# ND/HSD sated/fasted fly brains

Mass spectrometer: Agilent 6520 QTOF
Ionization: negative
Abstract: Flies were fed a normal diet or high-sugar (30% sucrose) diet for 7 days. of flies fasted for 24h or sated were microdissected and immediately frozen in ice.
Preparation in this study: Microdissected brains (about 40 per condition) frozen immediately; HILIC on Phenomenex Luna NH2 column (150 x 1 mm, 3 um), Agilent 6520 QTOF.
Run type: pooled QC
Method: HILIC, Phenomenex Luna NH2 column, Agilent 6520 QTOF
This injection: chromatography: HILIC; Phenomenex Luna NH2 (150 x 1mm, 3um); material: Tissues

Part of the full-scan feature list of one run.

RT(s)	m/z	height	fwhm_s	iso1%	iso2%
802	198.964	3.7e3	85	-	-
805	188.939	9.6e3	86	-	-
810	122.967	2.9e3	114	-	-
812	1040.041	1.1e4	4	27	-
819	135.030	4.0e3	20	9	-
822	254.959	2.8e3	108	-	-
835	131.082	2.9e3	87	-	-
836	1040.040	9.2e3	4	-	-
839	173.104	8.6e3	94	-	-
845	195.084	2.6e3	49	-	-
846	978.985	4.1e3	15	83	-
853	1040.039	1.2e4	4	23	-
853	965.994	7.7e3	15	51	-
856	964.971	3.5e3	15	96	-
860	1040.040	1.1e4	4	25	-
860	157.123	2.5e3	181	-	-
866	194.939	3.4e3	159	-	-
871	1040.039	1.3e4	4	24	-
871	119.035	1.2e4	4	10	-
871	806.989	5.3e3	4	-	-
871	982.998	5.3e3	4	11	-
871	705.991	4.2e3	4	-	-
872	204.913	3.3e3	140	-	-
874	337.077	6.6e3	13	13	-
886	1040.038	1.1e4	4	-	-
887	156.951	2.6e3	39	-	-
891	207.069	3.1e3	315	-	-
920	145.098	3.7e3	86	-	-
939	303.023	3.5e3	10	-	-
940	132.030	6.7e4	13	5	1
940	169.986	8.9e3	14	8	11
940	287.049	5.3e3	10	12	-
941	154.012	1.3e4	13	-	-
943	115.004	3.6e3	14	-	-
948	301.065	2.9e3	15	17	-
949	317.039	2.9e3	13	-	-
953	146.045	7.9e4	14	7	1
953	128.035	1.1e4	14	9	-
953	540.052	1.1e4	13	21	-
953	168.027	9.0e3	15	-	-
